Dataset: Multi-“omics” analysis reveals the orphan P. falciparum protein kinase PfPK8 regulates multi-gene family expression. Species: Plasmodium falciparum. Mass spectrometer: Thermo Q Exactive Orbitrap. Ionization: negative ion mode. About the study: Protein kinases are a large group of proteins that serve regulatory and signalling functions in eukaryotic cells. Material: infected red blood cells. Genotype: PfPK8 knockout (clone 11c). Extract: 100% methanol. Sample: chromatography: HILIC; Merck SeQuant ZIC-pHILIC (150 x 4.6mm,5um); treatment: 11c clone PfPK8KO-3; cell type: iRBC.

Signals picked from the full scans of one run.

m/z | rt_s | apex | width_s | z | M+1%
177.041 | 742 | 8.0e4 | 21 | - | -
138.875 | 742 | 7.9e4 | 21 | - | -
298.116 | 742 | 7.8e4 | 11 | - | -
136.878 | 742 | 7.7e4 | 18 | - | -
276.109 | 742 | 6.6e4 | 13 | - | -
136.892 | 742 | 6.3e4 | 28 | - | -
356.219 | 742 | 5.2e4 | 23 | - | -
171.078 | 743 | 3.8e5 | 13 | 1 | 9
303.084 | 743 | 2.2e5 | 17 | 1 | 19
318.077 | 743 | 2.1e5 | 30 | - | -
370.235 | 743 | 2.1e5 | 49 | - | -
164.048 | 743 | 2.0e5 | 11 | - | -
372.223 | 743 | 1.8e5 | 55 | - | -
422.214 | 743 | 9.1e4 | 41 | - | -
863.565 | 743 | 8.9e4 | 38 | - | -
243.135 | 743 | 7.5e4 | 47 | - | -
221.994 | 743 | 7.4e4 | 15 | - | -
407.224 | 743 | 6.9e4 | 26 | - | -
209.060 | 743 | 6.1e4 | 15 | - | -
344.040 | 743 | 5.8e4 | 5 | - | -
475.306 | 743 | 5.8e4 | 11 | - | -
263.134 | 744 | 1.7e5 | 40 | - | -
215.033 | 744 | 1.4e5 | 30 | - | -
223.992 | 744 | 5.5e4 | 10 | - | -
304.999 | 744 | 5.1e4 | 11 | - | -
364.118 | 744 | 4.8e4 | 16 | - | -
170.997 | 744 | 4.7e4 | 8 | - | -
258.182 | 745 | 1.9e5 | 19 | - | -
426.163 | 745 | 1.9e5 | 13 | - | -
435.119 | 745 | 1.5e5 | 12 | - | -
225.099 | 745 | 9.4e4 | 14 | - | -
166.045 | 745 | 7.1e4 | 13 | - | -
130.957 | 745 | 6.5e4 | 15 | - | -
254.090 | 745 | 6.3e4 | 7 | - | -
207.054 | 745 | 6.3e4 | 12 | - | -
224.166 | 745 | 5.8e4 | 8 | - | -
230.103 | 745 | 5.4e4 | 8 | - | -
96.963 | 746 | 4.3e5 | 22 | - | -
229.048 | 746 | 3.7e5 | 25 | 1 | 5
98.961 | 746 | 1.7e5 | 20 | - | -
